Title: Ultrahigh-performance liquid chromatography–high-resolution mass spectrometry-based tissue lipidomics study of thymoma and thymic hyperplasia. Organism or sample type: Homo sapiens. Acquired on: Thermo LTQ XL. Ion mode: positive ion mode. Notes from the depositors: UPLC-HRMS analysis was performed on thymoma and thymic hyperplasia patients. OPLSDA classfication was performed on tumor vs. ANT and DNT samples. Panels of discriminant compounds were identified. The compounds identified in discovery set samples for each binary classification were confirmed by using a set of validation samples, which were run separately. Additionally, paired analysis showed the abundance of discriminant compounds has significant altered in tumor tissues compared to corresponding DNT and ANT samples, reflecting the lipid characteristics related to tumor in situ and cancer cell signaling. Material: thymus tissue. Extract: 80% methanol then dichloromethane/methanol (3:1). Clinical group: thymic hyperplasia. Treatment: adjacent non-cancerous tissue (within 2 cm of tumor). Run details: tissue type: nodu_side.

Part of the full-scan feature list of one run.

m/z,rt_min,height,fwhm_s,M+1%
384.333,14.17,1.4e4,8,-
182.165,14.17,3.3e3,29,-
868.678,14.17,3.1e3,18,-
896.711,14.18,1.1e4,9,52
339.332,14.18,3.6e3,38,-
891.883,14.20,9.6e3,11,75
924.742,14.20,8.9e3,9,59
429.436,14.20,8.2e3,24,-
384.374,14.20,7.7e3,22,-
788.631,14.20,7.4e3,9,-
782.605,14.20,5.6e3,30,-
145.017,14.20,3.5e3,27,-
429.362,14.20,3.4e3,11,-
736.541,14.20,3.2e3,9,-
835.664,14.22,5.2e3,39,-
431.383,14.22,3.3e3,46,-
429.424,14.23,7.7e3,20,-
331.340,14.23,4.8e3,116,-
842.660,14.23,4.5e3,27,-
384.381,14.23,4.3e3,33,-
724.607,14.23,4.2e3,20,-
760.585,14.23,4.0e3,15,-
279.094,14.23,3.3e3,12,-
845.879,14.23,3.0e3,5,-
294.982,14.23,2.9e3,27,-
682.611,14.25,1.1e4,14,-
810.679,14.25,1.1e4,8,43
730.590,14.25,9.4e3,9,-
200.153,14.25,8.1e3,33,-
681.605,14.25,5.3e3,6,-
618.381,14.25,3.2e3,10,-
198.286,14.27,1.2e4,21,-
488.393,14.27,5.1e3,50,-
851.649,14.27,3.8e3,9,-
408.335,14.27,3.2e3,11,-
702.513,14.28,1.8e4,9,25
774.599,14.28,1.5e4,9,45
429.430,14.28,8.6e3,10,-
800.614,14.28,7.4e3,19,81
384.323,14.28,7.0e3,11,-
1068.874,14.28,6.2e3,11,79
676.678,14.28,4.2e3,35,-
274.018,14.28,3.5e3,130,-
338.319,14.28,3.5e3,6,-
711.552,14.30,3.0e4,9,39
800.586,14.30,4.5e3,5,-
256.176,14.30,3.9e3,11,-
229.199,14.30,3.6e3,34,-
736.606,14.30,3.4e3,8,-
384.383,14.30,3.1e3,18,-
232.050,14.30,3.0e3,20,-
355.368,14.30,3.0e3,30,-
784.664,14.32,2.2e4,7,39
727.526,14.32,1.9e4,10,54
384.336,14.32,1.9e4,15,-
200.148,14.32,8.2e3,6,-
338.327,14.32,7.0e3,25,-
176.107,14.32,4.0e3,20,-
857.629,14.32,3.1e3,15,-
783.609,14.32,3.0e3,34,-
384.364,14.33,1.0e4,15,-
754.654,14.33,5.8e3,23,-
307.055,14.33,4.3e3,48,-
161.071,14.33,3.7e3,28,-
352.321,14.33,3.6e3,14,-
815.699,14.35,3.4e4,10,39
753.642,14.35,4.6e3,29,-
295.004,14.35,3.4e3,16,-
618.366,14.35,3.4e3,24,-
385.339,14.37,6.2e3,25,-
726.623,14.37,5.7e3,9,56
384.389,14.37,3.4e3,9,-
384.297,14.37,3.2e3,12,-
384.306,14.37,2.9e3,20,-
675.675,14.38,9.3e3,24,-
393.290,14.38,3.4e3,46,-
807.689,14.38,3.3e3,6,-
409.017,14.38,3.2e3,33,-
732.612,14.40,3.8e4,18,42
760.643,14.40,2.7e4,11,38
429.416,14.40,1.3e4,10,-
666.638,14.40,8.7e3,6,58
359.371,14.40,7.9e3,16,-
200.154,14.40,7.2e3,5,-
680.604,14.40,5.1e3,9,-
413.265,14.40,5.1e3,66,-
385.361,14.40,4.8e3,29,-
791.561,14.40,4.7e3,52,-
680.556,14.40,4.3e3,10,-
750.624,14.40,4.2e3,25,-
181.101,14.40,3.4e3,10,-
272.222,14.40,3.3e3,16,-
237.112,14.40,3.2e3,25,-
384.399,14.40,3.0e3,15,-
198.367,14.40,3.0e3,10,-
827.698,14.41,1.6e4,17,62
384.333,14.41,7.6e3,10,-
157.134,14.41,4.5e3,12,-
753.540,14.41,3.0e3,6,-
344.228,14.41,2.9e3,4,-
789.684,14.43,2.4e4,10,42
384.320,14.43,5.7e3,14,-
168.123,14.43,4.4e3,28,-
774.636,14.43,3.8e3,18,-
860.270,14.43,3.7e3,6,-
119.089,14.43,3.1e3,9,-
251.144,14.45,1.8e4,130,-
299.306,14.45,3.2e3,12,-
737.567,14.45,3.1e3,15,-
130.122,14.45,3.0e3,6,-
774.611,14.45,2.9e3,16,-
198.282,14.46,1.2e4,13,-
878.742,14.46,4.1e3,35,-
781.673,14.46,4.0e3,34,-
608.595,14.48,7.7e3,6,43
966.190,14.48,4.0e3,17,-
876.680,14.48,3.7e3,13,-
279.094,14.48,3.3e3,23,-
151.097,14.48,2.9e3,16,-
191.086,14.50,5.1e3,74,-
338.318,14.50,3.4e3,17,-
871.644,14.50,3.3e3,7,-
141.113,14.51,7.2e3,31,-
200.151,14.51,6.8e3,6,-
593.597,14.51,3.8e3,24,-
833.709,14.53,2.5e4,11,53
429.397,14.53,1.8e4,5,-
238.095,14.53,1.1e4,109,-
696.612,14.53,1.1e4,11,57
522.596,14.53,8.6e3,45,-
767.658,14.53,4.8e3,22,-
958.807,14.53,4.5e3,26,-
823.664,14.53,3.4e3,15,-
224.957,14.53,3.3e3,9,-
765.576,14.53,3.2e3,41,-
779.657,14.53,3.2e3,22,-
634.613,14.55,4.6e4,7,33
878.698,14.55,2.6e4,10,44
904.758,14.55,1.2e4,20,63
668.581,14.55,9.9e3,9,53
200.153,14.55,8.2e3,11,-
931.776,14.55,6.5e3,14,-
679.669,14.55,5.8e3,10,-
318.943,14.55,3.9e3,35,-
384.335,14.56,1.7e4,24,-
790.557,14.56,4.9e3,45,-
820.701,14.56,4.8e3,53,-
776.652,14.56,4.4e3,14,-
209.097,14.56,4.2e3,11,-
872.716,14.56,4.0e3,4,-
408.335,14.56,3.7e3,13,-
209.154,14.56,3.3e3,10,-
801.657,14.56,2.9e3,6,-
792.669,14.58,6.7e3,35,-
151.035,14.58,6.1e3,16,-
827.713,14.58,5.0e3,7,-
847.706,14.58,4.8e3,5,-
777.655,14.58,3.7e3,8,-
904.714,14.58,3.4e3,5,-
694.596,14.60,1.2e4,14,47
784.639,14.60,6.0e3,22,-
828.682,14.60,5.3e3,12,-
846.700,14.60,5.1e3,6,-
523.599,14.60,3.9e3,51,-
139.050,14.60,3.0e3,35,-
614.571,14.61,1.1e4,27,56
834.635,14.61,8.7e3,8,43
852.682,14.61,8.4e3,9,74
800.601,14.61,4.0e3,18,-
425.372,14.61,3.0e3,7,-
640.587,14.63,3.1e4,6,41
930.773,14.63,1.0e4,22,-
766.655,14.63,9.5e3,40,-
668.618,14.63,7.4e3,6,52
666.601,14.63,7.4e3,7,42
134.987,14.63,7.2e3,63,-
193.974,14.63,4.7e3,44,-
273.494,14.63,4.2e3,13,-
859.721,14.63,4.2e3,34,-
727.626,14.63,3.3e3,10,-
212.149,14.63,3.2e3,31,-
429.446,14.63,3.1e3,13,-
908.735,14.63,3.0e3,12,-
429.421,14.65,1.1e4,10,25
710.517,14.65,9.5e3,25,-
522.559,14.65,7.5e3,10,55
808.618,14.65,6.8e3,7,74
1046.792,14.65,6.5e3,42,-
682.486,14.65,5.9e3,33,-
494.564,14.65,5.8e3,37,-
815.684,14.65,5.0e3,8,-
645.540,14.65,4.7e3,8,-
660.639,14.65,4.5e3,24,-
740.638,14.65,4.3e3,45,-
181.101,14.65,3.2e3,11,-
698.254,14.65,3.1e3,54,-
821.704,14.65,2.9e3,21,-
758.604,14.66,2.7e4,9,43
429.424,14.66,1.1e4,5,-
854.697,14.66,1.1e4,13,-
677.691,14.66,1.0e4,8,40
794.685,14.66,7.3e3,26,64
423.306,14.66,7.3e3,100,-
722.627,14.66,6.8e3,17,58
831.694,14.66,4.7e3,15,-
830.685,14.66,3.7e3,9,-
274.018,14.66,2.9e3,11,-
663.453,14.68,1.2e4,26,-
178.037,14.68,5.1e3,34,-
642.602,14.68,4.9e3,19,57
635.644,14.68,4.7e3,29,-
780.588,14.68,3.1e3,11,-
119.089,14.68,3.1e3,11,-
796.664,14.68,3.1e3,9,-
853.697,14.68,3.1e3,9,-
758.623,14.70,1.1e4,17,53
651.674,14.70,8.1e3,8,53
338.329,14.70,7.8e3,15,-
619.525,14.70,6.4e3,23,39
764.572,14.70,5.6e3,37,-
856.703,14.70,5.0e3,15,-
1136.800,14.70,4.7e3,13,75
428.391,14.70,3.7e3,17,-
802.651,14.70,3.2e3,9,-
328.284,14.70,3.1e3,22,-
830.705,14.71,8.0e3,8,78
798.679,14.71,7.4e3,7,-
599.579,14.71,4.5e3,53,-
138.091,14.71,4.2e3,8,-
338.332,14.73,1.1e4,18,-
786.659,14.73,7.8e3,11,-
384.323,14.73,7.5e3,12,-
121.125,14.73,6.1e3,7,-
429.436,14.73,4.6e3,27,-
790.672,14.73,4.2e3,19,-
178.159,14.73,4.0e3,23,-
709.514,14.75,4.5e4,44,-
200.155,14.75,9.1e3,13,-
810.636,14.75,5.4e3,8,-
807.688,14.75,3.7e3,20,-
265.144,14.75,3.6e3,15,-
600.520,14.75,3.0e3,9,-
223.149,14.76,1.4e4,47,-
855.701,14.76,6.9e3,9,-
736.542,14.76,5.3e3,34,61
786.598,14.76,5.0e3,59,-
1047.795,14.76,4.8e3,39,-
550.627,14.76,4.4e3,26,-
916.797,14.76,4.0e3,6,-
568.565,14.76,3.8e3,20,-
693.686,14.78,3.5e4,7,34
803.700,14.78,6.2e3,4,-
338.320,14.78,3.4e3,11,-
936.762,14.78,3.3e3,13,-
229.199,14.78,3.2e3,13,-
841.714,14.80,4.6e4,11,44
630.618,14.80,1.6e4,5,-
670.609,14.80,1.2e4,9,43
764.638,14.80,9.7e3,47,-
784.619,14.80,9.1e3,13,56
884.731,14.80,9.1e3,26,57
664.456,14.80,6.8e3,14,-
339.333,14.80,4.6e3,50,-
917.720,14.80,4.1e3,4,-
780.632,14.81,8.7e3,26,61
572.441,14.81,6.4e3,15,-
429.367,14.81,4.9e3,25,-
880.758,14.81,4.7e3,41,-
818.662,14.81,4.7e3,14,-
1031.967,14.81,4.1e3,4,62
721.645,14.81,3.8e3,16,-
974.745,14.81,3.7e3,8,-
815.746,14.83,1.1e4,10,82
604.604,14.83,9.0e3,5,49
789.667,14.83,6.2e3,22,-
644.595,14.83,5.8e3,5,-
854.709,14.83,5.1e3,7,-
110.060,14.83,4.6e3,25,-
256.176,14.83,4.5e3,28,-
828.690,14.85,1.7e4,7,52
837.679,14.85,1.6e4,10,57
667.670,14.85,1.6e4,6,42
885.661,14.85,1.2e4,14,54
429.391,14.85,1.0e4,8,-
816.733,14.85,9.4e3,9,-
789.672,14.85,5.7e3,8,-
631.621,14.85,5.4e3,15,-
894.693,14.85,5.1e3,10,-
674.646,14.85,4.4e3,9,-
759.638,14.85,4.3e3,11,-
203.928,14.85,4.0e3,10,-
618.337,14.85,3.9e3,6,-
284.295,14.85,3.4e3,19,-
384.336,14.86,1.9e4,13,34
661.536,14.86,1.1e4,9,38
429.420,14.86,1.1e4,17,-
816.662,14.86,8.6e3,6,-
844.677,14.86,7.8e3,14,-
1048.908,14.86,7.3e3,12,77
677.511,14.86,7.2e3,9,39
383.335,14.86,6.2e3,14,-
648.606,14.86,3.0e3,7,-
685.603,14.88,1.8e4,7,-
1070.891,14.88,1.4e4,8,56
1096.908,14.88,6.1e3,6,75
170.652,14.88,5.0e3,6,-
847.724,14.88,4.5e3,5,-
793.672,14.88,4.4e3,38,-
782.653,14.88,3.6e3,7,-
315.484,14.88,2.9e3,5,-
815.728,14.89,1.5e4,11,-
738.622,14.89,8.0e3,28,-
773.273,14.89,6.1e3,22,77
815.648,14.89,6.0e3,8,-
194.060,14.89,4.9e3,50,-
765.641,14.89,4.8e3,34,-
176.107,14.89,4.4e3,20,-
648.649,14.89,3.0e3,8,-
713.568,14.91,3.4e4,13,46
198.284,14.91,1.5e4,23,-
772.272,14.91,7.7e3,17,-
682.657,14.91,6.9e3,8,-
663.460,14.91,6.7e3,7,-
577.495,14.91,6.7e3,8,43
682.494,14.91,5.9e3,9,-
858.716,14.91,5.7e3,53,-
380.316,14.91,4.3e3,28,-
853.666,14.91,4.0e3,6,-
182.165,14.91,3.9e3,42,-
1074.925,14.91,3.5e3,12,-
762.660,14.93,4.6e4,11,47
729.542,14.93,2.9e4,13,49
384.336,14.93,2.1e4,12,-
780.669,14.93,8.8e3,48,-
273.494,14.93,6.3e3,27,-
739.583,14.93,6.1e3,9,72
764.678,14.93,4.8e3,7,-
739.663,14.93,4.6e3,6,-
782.686,14.93,4.5e3,30,-
906.774,14.94,2.4e4,12,50
752.638,14.94,1.3e4,17,42
761.657,14.94,5.3e3,8,-
168.123,14.94,4.6e3,35,-
948.786,14.94,4.1e3,37,-
117.102,14.94,3.8e3,43,-
964.898,14.96,3.7e4,7,49
932.790,14.96,1.8e4,26,-
802.629,14.96,1.4e4,7,55
808.700,14.96,8.9e3,27,-
870.693,14.96,7.3e3,13,-
338.333,14.96,7.2e3,14,-
577.504,14.96,6.2e3,16,-
960.820,14.97,5.9e3,17,-
755.557,14.97,4.8e3,14,-
768.670,14.97,3.8e3,15,-
896.711,14.97,3.5e3,20,-
760.643,14.99,2.2e4,22,52
812.696,14.99,2.2e4,7,30
802.643,14.99,5.1e3,8,-
906.257,15.01,1.9e4,7,66
620.633,15.01,1.1e4,9,44
789.681,15.01,6.9e3,21,-
312.017,15.01,4.8e3,27,-
429.396,15.02,2.1e4,10,-
429.391,15.02,1.3e4,16,-
910.747,15.02,1.2e4,28,56
778.654,15.02,1.0e4,22,45
938.779,15.02,8.8e3,22,66
815.668,15.02,5.9e3,8,-
429.379,15.02,5.0e3,21,-
871.696,15.02,4.9e3,6,-
265.144,15.02,4.5e3,11,-
577.488,15.02,4.5e3,15,-
384.385,15.02,4.3e3,5,-
302.305,15.02,4.0e3,12,-
919.916,15.02,3.8e3,6,-
384.311,15.02,3.6e3,11,-
121.126,15.02,3.5e3,8,-
158.117,15.02,3.4e3,18,-
384.379,15.02,3.3e3,5,-
786.658,15.04,1.6e4,17,-
624.628,15.04,6.3e3,25,64
385.359,15.04,5.5e3,23,-
429.430,15.04,4.4e3,32,-
795.688,15.04,4.0e3,26,-
670.597,15.04,3.6e3,12,-
117.138,15.04,3.3e3,14,-
709.635,15.05,6.0e3,6,-
753.647,15.05,3.5e3,11,-
854.709,15.07,3.3e3,12,-
279.094,15.07,2.9e3,12,-
804.668,15.09,1.0e4,11,64
209.154,15.09,3.9e3,7,-
817.715,15.10,2.8e4,10,58
724.643,15.10,9.6e3,15,-
891.702,15.10,6.3e3,18,-
810.717,15.10,5.0e3,40,-
800.606,15.10,5.0e3,37,-
384.336,15.12,2.0e4,47,-
596.596,15.12,7.3e3,30,-
